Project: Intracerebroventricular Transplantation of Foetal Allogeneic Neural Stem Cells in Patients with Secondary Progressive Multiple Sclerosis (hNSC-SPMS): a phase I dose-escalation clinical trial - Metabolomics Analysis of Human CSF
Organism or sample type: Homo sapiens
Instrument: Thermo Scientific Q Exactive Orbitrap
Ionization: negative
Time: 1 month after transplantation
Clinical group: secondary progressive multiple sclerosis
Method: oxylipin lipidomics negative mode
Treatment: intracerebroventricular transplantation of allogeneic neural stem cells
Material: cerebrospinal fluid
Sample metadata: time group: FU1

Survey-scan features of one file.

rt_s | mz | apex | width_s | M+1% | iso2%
301 | 556.3177 | 2.3e5 | 2 | - | -
301 | 506.3249 | 2.1e5 | 2 | 30 | -
301 | 347.2440 | 1.6e5 | 2 | 16 | -
301 | 283.2644 | 1.4e5 | 4 | 20 | -
301 | 227.2013 | 8.9e4 | 3 | - | -
301 | 299.2017 | 8.7e4 | 2 | - | -
301 | 558.3150 | 7.1e4 | 2 | - | -
301 | 337.2152 | 6.5e4 | 2 | - | -
301 | 702.3218 | 6.1e4 | 2 | - | -
301 | 323.2205 | 5.8e4 | 5 | - | -
301 | 451.3068 | 4.9e4 | 2 | - | -
301 | 239.4455 | 4.9e4 | 7 | - | -
301 | 281.2487 | 4.9e4 | 3 | - | -
301 | 446.1611 | 4.8e4 | 3 | - | -
301 | 256.2362 | 4.3e4 | 3 | - | -
301 | 222.6835 | 4.3e4 | 4 | - | -
301 | 624.3055 | 3.9e4 | 3 | - | -
301 | 351.2519 | 3.8e4 | 3 | - | -
301 | 520.2656 | 3.6e4 | 2 | - | -
301 | 303.9888 | 3.0e4 | 14 | - | -
301 | 583.3366 | 2.9e4 | 2 | - | -
301 | 680.3247 | 2.2e4 | 2 | - | -
301 | 439.1529 | 2.2e4 | 13 | - | -
301 | 367.2445 | 2.2e4 | 21 | - | -
302 | 226.0064 | 2.1e5 | 4 | 10 | -
302 | 227.0040 | 1.6e5 | 4 | - | -
302 | 610.3728 | 5.3e4 | 3 | - | -
302 | 557.3341 | 5.2e4 | 3 | - | -
302 | 199.1333 | 4.3e4 | 25 | - | -
302 | 255.1963 | 3.2e4 | 13 | - | -
302 | 164.8946 | 2.6e4 | 21 | - | -
302 | 647.1100 | 3.3e5 | 2 | 52 | 61
302 | 483.0409 | 1.5e5 | 5 | 38 | 54
302 | 429.2858 | 1.4e5 | 3 | 24 | -
302 | 653.4064 | 1.0e5 | 2 | 40 | -
302 | 613.0752 | 7.2e4 | 3 | 56 | 51
302 | 307.0472 | 6.2e4 | 2 | - | -
302 | 674.1291 | 4.6e4 | 2 | 50 | -
302 | 208.9757 | 3.5e4 | 3 | - | -
302 | 512.2370 | 2.9e4 | 10 | - | -
302 | 611.1332 | 2.9e4 | 2 | - | -
302 | 319.2314 | 2.4e4 | 6 | - | -
302 | 125.0344 | 2.4e4 | 24 | - | -
302 | 174.0012 | 2.3e4 | 11 | - | -
302 | 701.1651 | 2.2e4 | 2 | - | -
302 | 112.9843 | 3.2e5 | 6 | - | -
302 | 509.1005 | 1.3e5 | 4 | 43 | -
302 | 593.4538 | 6.9e4 | 4 | 43 | -
302 | 248.9602 | 5.3e4 | 25 | - | -
302 | 233.0280 | 3.9e4 | 2 | - | -
302 | 159.0085 | 3.5e4 | 3 | - | -
302 | 356.1870 | 3.1e4 | 2 | - | -
302 | 291.0160 | 3.1e4 | 2 | - | -
303 | 523.0622 | 3.1e5 | 2 | 40 | 26
303 | 569.0676 | 1.3e5 | 3 | 53 | 33
303 | 433.0118 | 5.9e4 | 5 | 36 | 21
303 | 451.0228 | 2.9e4 | 2 | - | -
303 | 375.0249 | 6.7e4 | 15 | - | -
303 | 559.0387 | 5.1e4 | 3 | 57 | 61
303 | 342.2649 | 2.9e4 | 3 | - | -
305 | 537.0958 | 6.5e4 | 3 | 40 | -
305 | 502.3754 | 3.6e4 | 2 | - | -
305 | 531.3176 | 9.4e4 | 3 | 25 | -
305 | 463.2340 | 6.6e4 | 25 | - | -
305 | 321.2107 | 5.9e4 | 4 | - | -
306 | 699.0766 | 1.2e5 | 5 | - | -
306 | 597.0810 | 1.0e5 | 3 | 49 | -
306 | 644.1419 | 3.4e4 | 4 | - | -
306 | 435.3114 | 2.3e4 | 6 | - | -
306 | 471.0245 | 2.2e4 | 2 | - | -
306 | 453.0366 | 2.9e5 | 3 | 23 | -
306 | 579.0651 | 2.9e5 | 3 | 28 | -
306 | 347.0112 | 2.3e5 | 3 | 17 | 12
306 | 539.0935 | 2.2e5 | 3 | 41 | 34
306 | 232.9244 | 2.0e5 | 3 | - | -
306 | 671.1002 | 2.0e5 | 2 | 55 | 41
306 | 602.0893 | 1.6e5 | 4 | 44 | 36
306 | 653.0865 | 1.1e5 | 4 | 47 | 29
306 | 507.0020 | 1.0e5 | 4 | 40 | -
306 | 491.0904 | 1.0e5 | 3 | 36 | -
306 | 731.0668 | 1.0e5 | 3 | 72 | 52
306 | 393.0168 | 7.8e4 | 3 | 21 | -
306 | 561.0572 | 7.7e4 | 2 | 30 | -
306 | 306.9610 | 7.4e4 | 3 | - | -
306 | 623.1261 | 7.4e4 | 4 | 38 | -
306 | 627.1092 | 5.6e4 | 4 | - | -
306 | 527.0209 | 4.9e4 | 2 | - | -
306 | 564.3444 | 4.7e4 | 2 | - | -
306 | 643.0580 | 3.7e4 | 2 | 43 | -
306 | 641.0170 | 3.6e4 | 3 | 65 | 74
306 | 533.0047 | 3.1e4 | 4 | - | -
306 | 317.0187 | 2.9e4 | 3 | - | -
306 | 700.9832 | 2.7e4 | 2 | - | -
306 | 713.0536 | 2.6e4 | 2 | - | -
306 | 639.1271 | 2.5e4 | 4 | - | -
306 | 624.1087 | 2.2e4 | 2 | - | -
307 | 509.0109 | 3.1e5 | 3 | 44 | 36
307 | 645.0662 | 1.6e5 | 3 | 63 | 41
307 | 478.2939 | 1.6e5 | 2 | 27 | -
307 | 350.9698 | 1.5e5 | 3 | 20 | 13
307 | 465.0561 | 1.5e5 | 3 | 29 | 64
307 | 418.9591 | 1.4e5 | 2 | 32 | 20
307 | 274.9718 | 1.2e5 | 3 | - | -
307 | 240.0637 | 1.1e5 | 4 | - | -
307 | 667.0485 | 1.1e5 | 3 | 60 | 39
307 | 305.9635 | 1.0e5 | 4 | - | -
307 | 581.0474 | 6.2e4 | 2 | 48 | 40
307 | 589.0701 | 4.7e4 | 3 | 59 | 39
307 | 638.1260 | 3.5e4 | 3 | - | -
307 | 389.0587 | 3.5e4 | 2 | - | -
307 | 441.3588 | 3.2e4 | 2 | - | -
307 | 702.0750 | 3.0e4 | 4 | - | -
307 | 233.9240 | 2.8e4 | 3 | - | -
307 | 615.1100 | 2.6e4 | 3 | - | -
307 | 635.0373 | 2.1e5 | 3 | 56 | 66
307 | 701.4276 | 1.2e5 | 2 | 46 | -
307 | 643.1414 | 6.3e4 | 4 | - | -
307 | 513.2891 | 6.0e4 | 3 | - | -
307 | 628.1094 | 4.1e4 | 4 | - | -
307 | 539.0121 | 3.7e4 | 3 | - | -
307 | 689.0926 | 3.5e4 | 4 | 69 | -
307 | 490.9980 | 3.3e4 | 2 | - | -
307 | 576.9983 | 3.3e4 | 3 | - | -
307 | 525.0413 | 3.0e4 | 8 | - | -
307 | 437.2909 | 2.2e4 | 2 | - | -
307 | 315.0580 | 2.0e5 | 3 | - | -
307 | 725.3234 | 7.2e4 | 2 | 59 | -
307 | 701.1655 | 4.3e4 | 2 | 58 | -
307 | 611.1342 | 4.2e4 | 2 | 49 | -
307 | 698.2867 | 3.7e4 | 2 | - | -
308 | 647.1097 | 1.5e5 | 2 | 52 | 66
308 | 659.0274 | 1.3e5 | 4 | 54 | 51
308 | 700.0773 | 7.5e4 | 5 | - | -
308 | 691.3985 | 6.9e4 | 3 | 41 | 31
308 | 316.0571 | 4.3e4 | 3 | - | -
308 | 465.3584 | 3.0e4 | 3 | - | -
308 | 253.2172 | 2.7e4 | 15 | - | -
308 | 739.3385 | 2.5e4 | 1 | - | -
308 | 701.0752 | 5.5e4 | 5 | - | -
308 | 554.3465 | 3.2e4 | 4 | - | -
308 | 759.0442 | 2.7e4 | 3 | - | -
308 | 222.6791 | 2.6e4 | 2 | - | -
308 | 625.1269 | 2.6e4 | 4 | - | -
308 | 369.1411 | 7.0e4 | 3 | 34 | -
308 | 257.2122 | 4.7e4 | 2 | - | -
308 | 415.1468 | 3.3e4 | 3 | - | -
309 | 605.2386 | 2.1e5 | 3 | 33 | 7
309 | 581.2409 | 1.5e5 | 3 | 36 | -
309 | 351.2212 | 8.2e4 | 3 | - | -
309 | 333.1380 | 8.0e4 | 2 | - | -
309 | 283.1089 | 5.5e4 | 4 | - | -
309 | 597.2358 | 4.0e4 | 3 | - | -
309 | 285.1244 | 3.6e4 | 3 | - | -
309 | 673.2269 | 3.3e4 | 2 | - | -
309 | 255.1139 | 3.1e4 | 3 | - | -
309 | 253.1347 | 2.7e4 | 3 | - | -
309 | 603.2226 | 2.3e4 | 3 | - | -
309 | 363.2214 | 8.9e4 | 3 | 20 | -
309 | 524.3358 | 7.8e4 | 2 | 32 | -
310 | 613.0754 | 5.6e4 | 4 | 57 | 37
310 | 553.0365 | 3.0e4 | 3 | 43 | -
311 | 585.3647 | 3.2e4 | 3 | - | -
311 | 353.2160 | 3.0e4 | 7 | - | -
311 | 357.0141 | 3.1e5 | 3 | 27 | -
311 | 597.0813 | 2.1e5 | 3 | 56 | 36
311 | 573.0908 | 4.5e4 | 3 | - | -
311 | 431.1235 | 4.4e4 | 6 | - | -
311 | 633.0580 | 4.0e4 | 3 | 54 | 64
311 | 477.3701 | 3.4e4 | 3 | - | -
311 | 128.0341 | 2.8e4 | 24 | - | -
312 | 523.0623 | 3.2e5 | 2 | 44 | 29
312 | 271.2281 | 1.2e5 | 3 | 17 | -
312 | 643.0868 | 7.6e4 | 3 | 53 | 35
312 | 526.3518 | 7.3e4 | 3 | 40 | -
312 | 559.0390 | 7.2e4 | 2 | 46 | 58
312 | 443.3017 | 5.8e4 | 6 | 24 | -
312 | 433.0111 | 5.1e4 | 3 | - | -
312 | 299.2593 | 5.0e4 | 3 | - | -
312 | 569.0675 | 4.9e4 | 3 | 34 | -
312 | 457.3174 | 3.2e4 | 3 | - | -
312 | 451.0229 | 2.6e4 | 2 | - | -
312 | 355.2858 | 3.7e4 | 2 | - | -
312 | 434.3043 | 2.3e4 | 5 | - | -
313 | 531.3177 | 5.2e4 | 3 | 30 | -
313 | 321.2107 | 2.2e5 | 3 | 17 | -
313 | 733.1375 | 1.2e5 | 3 | 59 | 46
313 | 554.3466 | 7.0e4 | 3 | 28 | -
313 | 395.2473 | 5.6e4 | 3 | 26 | -
313 | 723.1083 | 4.1e4 | 2 | 50 | 63
314 | 387.0611 | 3.0e5 | 3 | 30 | 15
315 | 341.0736 | 2.3e4 | 2 | - | -
315 | 439.2734 | 4.5e4 | 2 | - | -
315 | 475.3641 | 4.3e4 | 2 | - | -
315 | 685.4172 | 2.8e4 | 2 | - | -
316 | 576.0884 | 2.8e4 | 2 | - | -
316 | 657.1610 | 2.4e4 | 6 | - | -
316 | 552.3679 | 5.2e4 | 1 | - | -
316 | 436.2834 | 5.1e4 | 2 | - | -
316 | 216.1237 | 4.2e4 | 21 | - | -
317 | 519.1027 | 1.1e5 | 2 | - | -
317 | 639.1816 | 1.0e5 | 3 | - | -
317 | 301.0233 | 1.9e5 | 5 | - | -
317 | 140.0705 | 1.6e5 | 3 | - | -
317 | 265.1474 | 1.4e5 | 2 | - | -
317 | 150.9877 | 1.3e5 | 3 | - | -
317 | 139.0058 | 1.1e5 | 3 | - | -
317 | 623.1505 | 7.4e4 | 4 | - | -
317 | 136.0467 | 3.2e5 | 3 | - | -
317 | 206.9961 | 3.0e5 | 3 | - | -
317 | 221.0486 | 2.0e5 | 2 | - | -
317 | 301.0411 | 2.0e5 | 3 | - | -
317 | 133.0678 | 1.2e5 | 3 | - | -
317 | 159.9746 | 1.2e5 | 4 | - | -
317 | 391.0738 | 1.2e5 | 3 | - | -
317 | 226.0070 | 1.1e5 | 2 | - | -
317 | 158.9775 | 1.1e5 | 3 | - | -
318 | 598.1300 | 1.4e5 | 3 | - | -
318 | 167.0192 | 1.3e5 | 3 | - | -
318 | 587.1376 | 1.2e5 | 3 | - | -
318 | 505.0519 | 1.2e5 | 3 | - | -
318 | 312.4968 | 2.9e5 | 3 | - | -
318 | 242.0386 | 1.8e5 | 3 | - | -
318 | 165.2613 | 1.6e5 | 3 | - | -
318 | 627.1661 | 1.6e5 | 4 | - | -
318 | 443.3013 | 1.3e5 | 2 | - | -
318 | 164.8175 | 1.2e5 | 3 | - | -
318 | 312.5042 | 2.2e5 | 3 | - | -
318 | 449.3117 | 1.3e5 | 2 | - | -
318 | 210.0660 | 1.1e5 | 2 | - | -
318 | 171.0266 | 1.1e5 | 3 | - | -
318 | 387.0969 | 8.8e4 | 2 | - | -
318 | 164.8201 | 8.4e4 | 2 | - | -
318 | 151.0127 | 6.4e4 | 2 | - | -
319 | 553.1095 | 2.2e5 | 2 | 35 | -
319 | 391.0193 | 1.7e5 | 3 | - | -
319 | 436.0824 | 1.3e5 | 2 | - | -
319 | 656.1599 | 9.7e4 | 6 | - | -
319 | 433.0663 | 7.8e4 | 3 | - | -
319 | 121.0282 | 6.9e4 | 10 | - | -
319 | 437.0250 | 6.3e4 | 2 | - | -
319 | 126.0548 | 6.2e4 | 18 | - | -
319 | 567.0886 | 2.7e5 | 4 | 38 | -
319 | 599.1138 | 1.0e5 | 2 | - | -
319 | 575.0701 | 9.6e4 | 1 | - | -
319 | 222.9373 | 7.9e4 | 2 | - | -
319 | 419.0507 | 6.4e4 | 2 | - | -
320 | 223.1215 | 6.2e4 | 2 | - | -
320 | 730.1786 | 3.3e4 | 5 | - | -
320 | 433.0113 | 9.8e4 | 5 | - | -
320 | 479.2831 | 9.5e4 | 2 | - | -
320 | 103.0387 | 8.1e4 | 17 | - | -
320 | 157.0972 | 3.7e4 | 2 | - | -
320 | 577.1049 | 3.6e4 | 2 | - | -
320 | 595.1012 | 9.0e4 | 3 | 54 | 54
320 | 607.4697 | 7.2e4 | 3 | - | -
320 | 649.0885 | 6.5e4 | 2 | 41 | 68
320 | 218.9822 | 4.4e4 | 1 | - | -
320 | 153.0659 | 2.9e4 | 3 | - | -
320 | 225.3775 | 2.7e4 | 3 | - | -
320 | 606.3787 | 2.7e4 | 2 | - | -
320 | 108.0441 | 2.5e4 | 16 | - | -
320 | 127.0381 | 2.2e4 | 4 | - | -
321 | 102.9554 | 3.5e4 | 15 | - | -
321 | 121.0395 | 3.4e4 | 17 | - | -
321 | 216.1236 | 3.1e4 | 3 | - | -
321 | 107.0237 | 3.0e4 | 3 | - | -
321 | 128.0341 | 2.8e4 | 16 | - | -
321 | 125.0708 | 2.6e4 | 16 | - | -
321 | 133.0396 | 2.6e4 | 16 | - | -
321 | 132.0555 | 2.6e4 | 2 | - | -
321 | 167.0817 | 2.3e4 | 16 | - | -
321 | 570.0875 | 2.2e4 | 3 | - | -
321 | 145.0858 | 4.0e4 | 3 | - | -
321 | 162.0187 | 2.6e4 | 12 | - | -
321 | 300.0253 | 2.9e5 | 3 | - | -
321 | 335.2260 | 6.0e4 | 3 | - | -
321 | 557.0592 | 5.3e4 | 3 | 42 | 65
321 | 162.8925 | 4.8e4 | 18 | - | -
321 | 599.3204 | 4.0e4 | 2 | - | -
321 | 166.0864 | 4.0e4 | 8 | - | -
321 | 178.0978 | 3.1e4 | 16 | - | -
321 | 149.0710 | 3.1e4 | 16 | - | -
321 | 317.1064 | 2.8e4 | 3 | - | -
322 | 431.0327 | 1.8e5 | 8 | - | -
322 | 146.9819 | 4.6e4 | 12 | - | -
322 | 153.1022 | 3.2e4 | 3 | - | -
322 | 204.9399 | 2.6e4 | 3 | - | -
322 | 660.0278 | 4.2e4 | 4 | - | -
322 | 571.3492 | 3.7e4 | 2 | - | -
322 | 568.3622 | 2.2e5 | 2 | 30 | -
322 | 130.0399 | 6.0e4 | 15 | - | -
322 | 349.2746 | 3.4e4 | 2 | - | -
322 | 636.3498 | 3.2e4 | 2 | - | -
322 | 105.0445 | 2.4e4 | 10 | - | -
323 | 180.9723 | 4.6e4 | 16 | - | -
323 | 165.2617 | 4.4e4 | 3 | - | -
323 | 201.0375 | 4.2e4 | 13 | - | -
323 | 601.1109 | 4.0e4 | 3 | - | -
323 | 558.3334 | 2.9e4 | 1 | - | -
323 | 508.3411 | 2.5e4 | 2 | - | -
323 | 161.8931 | 2.2e4 | 4 | - | -
323 | 372.0658 | 2.3e5 | 4 | - | -
323 | 373.0631 | 1.5e5 | 4 | 22 | -
323 | 589.0867 | 1.4e5 | 3 | 52 | 72
323 | 531.0464 | 9.9e4 | 3 | 45 | 22
323 | 467.0531 | 4.7e4 | 3 | - | -
323 | 437.0251 | 3.9e4 | 3 | - | -
323 | 318.9800 | 3.1e4 | 3 | - | -
323 | 616.1047 | 2.5e4 | 2 | - | -
323 | 509.0643 | 2.2e5 | 3 | 40 | 26
323 | 391.0195 | 1.2e5 | 3 | 28 | 24
323 | 553.1094 | 9.6e4 | 2 | 51 | 27
323 | 433.0664 | 7.1e4 | 2 | - | -
323 | 643.1413 | 5.0e4 | 3 | 65 | -
323 | 525.0781 | 3.1e4 | 3 | - | -
323 | 593.0820 | 2.8e4 | 2 | - | -
323 | 689.0307 | 2.7e4 | 2 | - | -
324 | 667.0482 | 2.7e5 | 3 | 48 | 37
324 | 418.9583 | 1.6e5 | 3 | 31 | 19
324 | 713.0532 | 1.2e5 | 3 | 52 | 38
324 | 759.0436 | 7.4e4 | 3 | 57 | 47
324 | 662.0560 | 5.5e4 | 3 | 44 | 38
324 | 735.0348 | 4.4e4 | 3 | 61 | 48
324 | 535.0984 | 4.1e4 | 3 | - | -
324 | 527.0206 | 3.5e4 | 3 | 48 | -
324 | 576.9963 | 2.9e4 | 2 | - | -
324 | 536.0987 | 2.7e4 | 3 | - | -
324 | 453.1624 | 2.3e4 | 3 | - | -
324 | 689.0930 | 1.0e5 | 3 | 52 | 42
324 | 703.0242 | 2.7e4 | 2 | - | -
325 | 489.2778 | 2.8e4 | 4 | - | -
325 | 585.3648 | 5.1e4 | 3 | 35 | -
325 | 365.2369 | 2.7e4 | 2 | - | -
325 | 439.2831 | 6.1e4 | 3 | 29 | 39
325 | 419.3183 | 3.3e4 | 3 | - | -
325 | 215.0093 | 3.0e4 | 16 | - | -
325 | 599.3803 | 2.3e4 | 2 | - | -
326 | 271.2280 | 2.8e5 | 3 | 18 | -
326 | 150.0118 | 5.1e4 | 11 | - | -
326 | 569.0673 | 2.9e4 | 4 | 43 | -
326 | 339.2149 | 2.5e4 | 3 | - | -
326 | 471.3803 | 2.3e4 | 2 | - | -
326 | 649.0891 | 1.3e5 | 3 | 54 | 72
326 | 451.0228 | 1.0e5 | 3 | 39 | 25
326 | 773.0951 | 3.0e4 | 3 | 75 | 52
326 | 141.0658 | 2.8e4 | 16 | - | -
326 | 592.0504 | 2.7e4 | 2 | - | -
326 | 595.1017 | 2.3e5 | 3 | 53 | 39
326 | 433.0113 | 1.4e5 | 3 | 41 | 22
326 | 151.0502 | 4.4e4 | 17 | - | -
326 | 154.0863 | 3.8e4 | 16 | - | -
327 | 493.0696 | 9.9e4 | 4 | 43 | 29
327 | 457.3173 | 9.0e4 | 3 | 25 | -
327 | 369.3010 | 4.8e4 | 2 | - | -
327 | 573.0902 | 4.6e4 | 2 | 45 | 71
327 | 505.0511 | 4.4e4 | 5 | - | -
327 | 659.4018 | 4.1e4 | 3 | 43 | -
327 | 591.0498 | 4.1e4 | 3 | - | -
327 | 537.1139 | 3.2e4 | 3 | - | -
327 | 506.0509 | 2.4e4 | 5 | - | -
327 | 379.2687 | 4.0e4 | 15 | - | -
327 | 654.4592 | 2.3e4 | 5 | 49 | -
328 | 227.2013 | 1.3e5 | 3 | 18 | -
328 | 295.1893 | 6.2e4 | 3 | - | -
328 | 480.3094 | 2.5e4 | 2 | - | -
328 | 481.2991 | 2.5e4 | 3 | - | -
329 | 581.0494 | 3.1e5 | 3 | 53 | 39
329 | 490.9965 | 1.7e5 | 3 | 42 | 26
329 | 739.0879 | 1.1e5 | 3 | 71 | 59
329 | 717.1056 | 1.1e5 | 3 | 62 | 44
329 | 649.0354 | 7.6e4 | 2 | 55 | 33
329 | 734.0958 | 7.2e4 | 3 | 61 | 47
329 | 761.1325 | 5.1e4 | 3 | 56 | 35
329 | 641.1077 | 4.1e4 | 3 | 52 | -
329 | 307.0471 | 3.8e4 | 3 | - | -
329 | 755.1332 | 3.6e4 | 3 | - | -
329 | 721.1291 | 1.7e5 | 3 | 65 | 88
329 | 233.0280 | 4.6e4 | 3 | - | -
329 | 159.0085 | 4.1e4 | 2 | - | -
329 | 571.3489 | 3.2e4 | 3 | 51 | -
329 | 748.1479 | 2.7e4 | 2 | 51 | -
329 | 785.0931 | 2.4e4 | 3 | 61 | -
330 | 636.3499 | 1.4e5 | 3 | 34 | -
330 | 558.3335 | 1.2e5 | 2 | 23 | 32
330 | 508.3405 | 1.0e5 | 3 | 30 | -
330 | 433.3324 | 8.1e4 | 2 | 27 | -
330 | 691.4279 | 5.6e4 | 4 | 29 | -
330 | 597.0805 | 4.1e4 | 3 | 49 | -
330 | 612.3884 | 3.3e4 | 2 | 51 | -
330 | 704.3378 | 3.3e4 | 3 | - | -
330 | 685.4178 | 2.3e4 | 3 | - | -
331 | 395.2205 | 4.8e4 | 2 | - | -
331 | 557.4789 | 2.3e4 | 2 | - | -
331 | 112.9843 | 3.2e5 | 3 | - | -
331 | 659.0271 | 9.2e4 | 3 | 63 | 43
331 | 357.0141 | 8.9e4 | 6 | - | -
331 | 731.0672 | 8.9e4 | 3 | 57 | 47
331 | 585.5104 | 7.2e4 | 3 | 41 | -
331 | 299.2592 | 5.4e4 | 3 | 22 | -
331 | 284.2676 | 4.7e4 | 3 | - | -
